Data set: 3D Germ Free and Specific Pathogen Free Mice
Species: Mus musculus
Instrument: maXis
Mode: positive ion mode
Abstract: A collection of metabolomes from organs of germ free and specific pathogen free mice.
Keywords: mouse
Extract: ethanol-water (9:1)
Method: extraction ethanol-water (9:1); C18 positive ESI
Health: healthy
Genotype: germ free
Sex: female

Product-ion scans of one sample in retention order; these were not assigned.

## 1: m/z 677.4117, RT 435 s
	184.0773 | 999
	349.2358 | 425
	350.2357 | 256
	350.2745 | 149
	351.1854 | 187
	369.1905 | 149
	370.1894 | 148
	383.1858 | 160
	385.1828 | 164
	677.4031 | 235

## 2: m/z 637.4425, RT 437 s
	184.0761 | 123
	317.2105 | 999
	318.2132 | 261
	341.2082 | 397
	342.2122 | 92
	343.2240 | 236
	344.2254 | 94
	345.2448 | 52

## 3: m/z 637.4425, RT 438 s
	184.0733 | 109
	227.7734 | 44
	317.2086 | 999
	318.2126 | 122
	321.2156 | 58
	341.2087 | 303
	343.2228 | 234
	344.2334 | 112
	397.2440 | 54
	561.4054 | 56

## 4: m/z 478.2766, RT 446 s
	97.8691 | 124
	193.0549 | 148
	222.1100 | 301
	265.0142 | 132
	310.3096 | 183
	325.7053 | 124
	341.3026 | 999
	341.3545 | 144
	422.2115 | 262
	478.2751 | 191

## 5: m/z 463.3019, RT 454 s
	80.0682 | 132
	139.1356 | 128
	141.8497 | 163
	142.9503 | 134
	219.9898 | 146
	251.1216 | 128
	289.9990 | 136
	322.1422 | 142
	433.1796 | 130
	463.3006 | 999

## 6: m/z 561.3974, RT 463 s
	247.1216 | 139
	290.2220 | 143
	291.1920 | 141
	293.1713 | 287
	311.2544 | 139
	459.2236 | 143
	477.1893 | 128
	523.3046 | 141
	557.4302 | 137
	561.3960 | 999

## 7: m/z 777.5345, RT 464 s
	184.0779 | 343
	185.0833 | 101
	321.2329 | 102
	414.2883 | 106
	421.1788 | 106
	486.1670 | 101
	537.3849 | 113
	657.3547 | 104
	773.5494 | 165
	777.5327 | 999

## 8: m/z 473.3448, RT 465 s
	133.9977 | 80
	139.9763 | 75
	175.9550 | 85
	243.2897 | 83
	244.1151 | 85
	283.1646 | 76
	295.2150 | 83
	307.1854 | 109
	450.0385 | 76
	473.3465 | 999

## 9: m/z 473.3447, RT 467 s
	79.8870 | 90
	127.0495 | 120
	229.0561 | 90
	251.1690 | 112
	355.2271 | 94
	366.3823 | 80
	457.3511 | 104
	471.3320 | 91
	471.5176 | 87
	473.3455 | 999

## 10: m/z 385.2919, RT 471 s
	103.0584 | 75
	115.0663 | 73
	181.0859 | 70
	184.0844 | 81
	212.0869 | 70
	229.0949 | 64
	286.9771 | 73
	324.3237 | 377
	356.2181 | 76
	385.2914 | 999

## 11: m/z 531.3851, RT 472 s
	115.0268 | 107
	116.9996 | 105
	139.1168 | 101
	142.9574 | 109
	143.0215 | 159
	179.1890 | 107
	329.2209 | 96
	357.2318 | 101
	455.6983 | 120
	531.3868 | 999

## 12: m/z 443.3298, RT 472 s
	109.1197 | 106
	125.1165 | 108
	165.1623 | 108
	194.1205 | 262
	250.0547 | 126
	255.3221 | 131
	297.2025 | 135
	321.2400 | 122
	325.2463 | 108
	443.3317 | 999

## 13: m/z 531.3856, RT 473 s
	143.0183 | 142
	144.0218 | 81
	277.2253 | 90
	311.2963 | 99
	321.2331 | 84
	349.2483 | 95
	365.3023 | 106
	421.1953 | 91
	474.8599 | 84
	531.3863 | 999

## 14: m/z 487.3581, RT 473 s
	263.0699 | 68
	269.1172 | 80
	314.9686 | 66
	349.1888 | 68
	384.3236 | 71
	419.1621 | 65
	471.3404 | 74
	483.8777 | 70
	485.2779 | 69
	487.3592 | 999

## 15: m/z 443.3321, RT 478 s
	121.1026 | 88
	125.0674 | 112
	135.0809 | 80
	161.0168 | 82
	163.1348 | 90
	237.1224 | 82
	270.0238 | 80
	322.2377 | 95
	355.0179 | 109
	443.3333 | 999

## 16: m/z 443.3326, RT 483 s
	97.0782 | 99
	123.1257 | 96
	147.0477 | 87
	149.1037 | 89
	173.1056 | 90
	223.0368 | 111
	257.0687 | 83
	353.1855 | 107
	382.8787 | 87
	443.3323 | 999

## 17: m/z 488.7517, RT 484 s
	83.0005 | 804
	145.0492 | 767
	149.0042 | 731
	233.0804 | 902
	233.1776 | 731
	239.1618 | 743
	403.0925 | 999
	405.2665 | 829
	424.3339 | 829
	460.3394 | 731

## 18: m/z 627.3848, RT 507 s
	195.1008 | 238
	239.1312 | 189
	243.1346 | 193
	259.0953 | 931
	260.0978 | 187
	263.1256 | 999
	263.1666 | 191
	264.1316 | 298
	316.1642 | 185
	402.1997 | 201

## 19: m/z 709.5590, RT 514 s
	184.0754 | 107
	305.2410 | 110
	349.2146 | 134
	351.2508 | 249
	353.2682 | 999
	354.2699 | 199
	355.2759 | 115
	379.2800 | 815
	380.2830 | 399
	381.2834 | 144

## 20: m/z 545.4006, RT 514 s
	118.0815 | 140
	125.0032 | 161
	152.0969 | 127
	153.0913 | 152
	184.0781 | 123
	192.1226 | 140
	213.1217 | 150
	242.2879 | 129
	379.2732 | 125
	545.4059 | 999

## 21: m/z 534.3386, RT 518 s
	115.0266 | 50
	143.0224 | 113
	222.1127 | 88
	245.2156 | 54
	366.1529 | 53
	422.2124 | 359
	423.2155 | 72
	524.7552 | 48
	531.3834 | 81
	534.3381 | 999

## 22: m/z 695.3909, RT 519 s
	86.1129 | 129
	113.1109 | 100
	175.7888 | 106
	250.1207 | 97
	265.1371 | 115
	339.1579 | 124
	365.2639 | 112
	381.1964 | 99
	693.3961 | 138
	695.3884 | 999

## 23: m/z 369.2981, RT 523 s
	105.9090 | 84
	107.0884 | 76
	109.1105 | 103
	125.9117 | 79
	221.2300 | 98
	260.1314 | 91
	282.2771 | 89
	324.3273 | 430
	325.3347 | 178
	369.2979 | 999

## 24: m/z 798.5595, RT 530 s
	181.0593 | 131
	184.0759 | 999
	365.3137 | 114
	414.1793 | 106
	437.3268 | 114
	489.0688 | 111
	737.4666 | 129
	780.5305 | 111
	796.5169 | 111
	796.5579 | 134

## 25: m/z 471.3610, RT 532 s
	115.9720 | 111
	119.0856 | 117
	133.1039 | 111
	179.1516 | 156
	181.1259 | 113
	205.0935 | 113
	217.1097 | 115
	375.9401 | 129
	469.2532 | 113
	471.3654 | 999

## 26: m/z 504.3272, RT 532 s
	145.1103 | 119
	190.1257 | 315
	218.1217 | 150
	236.1319 | 415
	254.1395 | 300
	332.1824 | 195
	392.2024 | 266
	444.3031 | 607
	445.3131 | 168
	504.3257 | 999

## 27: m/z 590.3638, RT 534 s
	244.1377 | 77
	262.1432 | 79
	278.1446 | 122
	280.1534 | 124
	358.1913 | 86
	463.2733 | 70
	470.3186 | 83
	530.3440 | 161
	588.3468 | 100
	590.3622 | 999

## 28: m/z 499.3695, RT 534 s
	95.0947 | 213
	163.1195 | 393
	184.0802 | 168
	190.1246 | 195
	208.1351 | 268
	236.1301 | 999
	237.1330 | 288
	252.1242 | 478
	254.1413 | 253
	330.1646 | 218

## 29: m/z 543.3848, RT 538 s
	87.0532 | 147
	109.1094 | 125
	177.1117 | 136
	178.0945 | 119
	299.1763 | 199
	371.2875 | 179
	389.3042 | 138
	540.5444 | 125
	541.4062 | 196
	543.3842 | 999

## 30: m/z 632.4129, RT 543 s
	301.2132 | 182
	308.1506 | 119
	309.1530 | 130
	348.1399 | 102
	408.1585 | 156
	460.2689 | 207
	520.2858 | 148
	572.3993 | 416
	575.4244 | 96
	632.4138 | 999

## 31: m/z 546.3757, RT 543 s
	207.0671 | 110
	225.0755 | 113
	258.1380 | 111
	276.1741 | 191
	378.2285 | 184
	434.2544 | 208
	435.2562 | 205
	489.3196 | 205
	544.2864 | 200
	546.3765 | 999

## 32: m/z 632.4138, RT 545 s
	234.1496 | 83
	251.0960 | 127
	301.2097 | 95
	348.1404 | 130
	377.2505 | 76
	460.2613 | 216
	520.2843 | 89
	572.3929 | 292
	573.3869 | 120
	632.4149 | 999

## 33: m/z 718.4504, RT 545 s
	275.0852 | 122
	352.2680 | 138
	486.2892 | 188
	546.3062 | 218
	598.4120 | 148
	606.3357 | 119
	658.4265 | 159
	659.4320 | 124
	716.4533 | 156
	718.4498 | 999

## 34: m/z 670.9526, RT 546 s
	157.1038 | 858
	178.1316 | 546
	187.1244 | 539
	207.0654 | 570
	215.1073 | 539
	215.1373 | 570
	230.1001 | 999
	291.2166 | 858
	447.2943 | 601
	670.9535 | 781

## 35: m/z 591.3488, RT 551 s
	207.1027 | 146
	235.1354 | 302
	263.1296 | 150
	264.1300 | 173
	281.1403 | 177
	304.0716 | 162
	383.6729 | 146
	525.0242 | 140
	531.3217 | 300
	591.3500 | 999

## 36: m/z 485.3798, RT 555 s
	120.0486 | 118
	121.0722 | 111
	189.0082 | 122
	215.1044 | 182
	216.1153 | 111
	255.1221 | 118
	347.0191 | 111
	347.3336 | 113
	415.3330 | 131
	485.3784 | 999

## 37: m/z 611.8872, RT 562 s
	87.0520 | 400
	162.9119 | 375
	194.1419 | 385
	200.1193 | 330
	203.1330 | 415
	235.1610 | 400
	326.1756 | 340
	548.6970 | 355
	609.3639 | 400
	611.8845 | 999

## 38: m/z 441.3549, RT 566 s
	95.0949 | 155
	102.0741 | 117
	109.1093 | 126
	135.1228 | 164
	162.0554 | 150
	187.0266 | 124
	207.1370 | 122
	269.1333 | 126
	305.0949 | 117
	441.3547 | 999

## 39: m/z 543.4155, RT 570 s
	95.0893 | 553
	174.0830 | 578
	184.0673 | 586
	201.0760 | 999
	249.1132 | 578
	256.2642 | 570
	305.1685 | 627
	482.3796 | 924
	540.5395 | 570
	541.3564 | 594

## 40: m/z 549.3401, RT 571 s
	167.0758 | 470
	183.0679 | 373
	185.0839 | 522
	201.0791 | 198
	225.0755 | 219
	265.0727 | 231
	325.0938 | 184
	437.2142 | 224
	491.3346 | 330
	549.3370 | 999

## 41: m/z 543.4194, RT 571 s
	139.0804 | 258
	156.0713 | 367
	183.0695 | 465
	185.0832 | 288
	202.0708 | 288
	240.1224 | 242
	256.2625 | 230
	258.1396 | 200
	370.2612 | 409
	543.4175 | 999

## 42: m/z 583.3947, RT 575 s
	195.1050 | 140
	215.1061 | 999
	215.1318 | 182
	216.1096 | 132
	259.2532 | 102
	263.1269 | 327
	317.2003 | 119
	357.1601 | 119
	358.2039 | 102
	389.1665 | 159

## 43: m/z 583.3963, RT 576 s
	191.1107 | 93
	195.0999 | 154
	215.1075 | 999
	216.1109 | 193
	263.1278 | 394
	329.1694 | 181
	335.2223 | 160
	336.2177 | 87
	559.8538 | 91
	581.4029 | 90

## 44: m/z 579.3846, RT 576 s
	95.0620 | 168
	179.1100 | 162
	194.1328 | 268
	195.1023 | 143
	215.1064 | 999
	263.1253 | 257
	354.1294 | 125
	465.2442 | 152
	577.3735 | 322
	579.3849 | 394

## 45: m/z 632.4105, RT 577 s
	225.0630 | 220
	290.1614 | 230
	309.1569 | 216
	319.1876 | 220
	357.0679 | 364
	465.3229 | 335
	570.3646 | 228
	572.3891 | 321
	630.4007 | 400
	632.4112 | 999

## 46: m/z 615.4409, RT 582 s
	111.1220 | 126
	181.0536 | 96
	205.1419 | 109
	215.1040 | 97
	251.1149 | 101
	256.1909 | 120
	369.1835 | 137
	414.3000 | 102
	426.8804 | 109
	615.4451 | 999

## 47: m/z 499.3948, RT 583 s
	81.0832 | 108
	119.0942 | 123
	145.1016 | 116
	177.0902 | 123
	197.0800 | 137
	253.1840 | 113
	295.1221 | 116
	335.2226 | 129
	403.2636 | 109
	499.3934 | 999

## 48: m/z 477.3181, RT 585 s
	153.0591 | 272
	154.0624 | 68
	181.1286 | 71
	243.2022 | 65
	311.2889 | 105
	365.1936 | 392
	366.1966 | 138
	474.3165 | 85
	475.3733 | 82
	477.3159 | 999

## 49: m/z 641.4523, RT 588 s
	244.1326 | 366
	278.1379 | 206
	280.1559 | 452
	285.1031 | 176
	296.1443 | 199
	298.1618 | 430
	317.1883 | 219
	335.1948 | 219
	477.3169 | 999
	641.4518 | 565

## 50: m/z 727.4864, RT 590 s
	184.0762 | 549
	189.1173 | 100
	263.1269 | 163
	264.1313 | 99
	339.2385 | 105
	388.2440 | 192
	685.4363 | 999
	686.4357 | 619
	687.4396 | 140
	727.4805 | 246

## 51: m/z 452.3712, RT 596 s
	121.1094 | 72
	136.0881 | 58
	136.1136 | 62
	150.0982 | 56
	171.0103 | 64
	189.0214 | 223
	301.1418 | 210
	302.1462 | 67
	413.2662 | 999
	414.2686 | 253

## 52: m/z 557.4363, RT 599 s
	234.1152 | 132
	239.0602 | 116
	251.1212 | 139
	274.1011 | 134
	331.1627 | 98
	335.2011 | 100
	386.2286 | 108
	446.2509 | 123
	499.3496 | 103
	557.4376 | 999

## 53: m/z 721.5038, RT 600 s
	491.3434 | 95
	495.2636 | 112
	551.3262 | 137
	552.3320 | 100
	553.3377 | 86
	607.3846 | 210
	608.3905 | 160
	663.4566 | 268
	685.4368 | 999
	718.4451 | 90

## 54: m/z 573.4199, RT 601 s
	177.0957 | 207
	193.1217 | 147
	197.1280 | 130
	202.1182 | 135
	247.1043 | 294
	247.1349 | 136
	248.1318 | 165
	331.2341 | 226
	461.2957 | 351
	573.4201 | 999

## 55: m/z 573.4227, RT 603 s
	162.8304 | 153
	177.0932 | 225
	221.0521 | 151
	248.0888 | 247
	283.1140 | 158
	331.2301 | 196
	359.2296 | 242
	461.2971 | 449
	571.4270 | 187
	573.4236 | 999

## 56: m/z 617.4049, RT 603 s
	147.1176 | 173
	206.1510 | 175
	295.2008 | 202
	299.9741 | 185
	305.2161 | 166
	316.0732 | 163
	349.2031 | 175
	434.4251 | 166
	615.5837 | 173
	617.4022 | 999

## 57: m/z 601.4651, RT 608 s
	89.0668 | 167
	123.0882 | 123
	223.0962 | 123
	276.1571 | 141
	336.1920 | 109
	433.3655 | 141
	548.3661 | 127
	599.3710 | 150
	599.6118 | 115
	601.4634 | 999

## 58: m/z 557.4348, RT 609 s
	145.1042 | 86
	151.0811 | 96
	157.1063 | 78
	177.1143 | 72
	205.1221 | 72
	221.0789 | 73
	242.8494 | 80
	282.8199 | 70
	322.1312 | 78
	557.4375 | 999

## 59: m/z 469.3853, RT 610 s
	154.0889 | 86
	177.9937 | 77
	195.1013 | 79
	197.1893 | 77
	211.1529 | 78
	297.8094 | 77
	401.0081 | 87
	412.9986 | 100
	467.1159 | 113
	469.3878 | 999

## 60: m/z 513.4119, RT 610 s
	132.9940 | 25
	133.0949 | 27
	148.9873 | 25
	175.8178 | 37
	237.1801 | 26
	239.1775 | 29
	324.0393 | 25
	356.8074 | 30
	411.2795 | 36
	513.4103 | 999
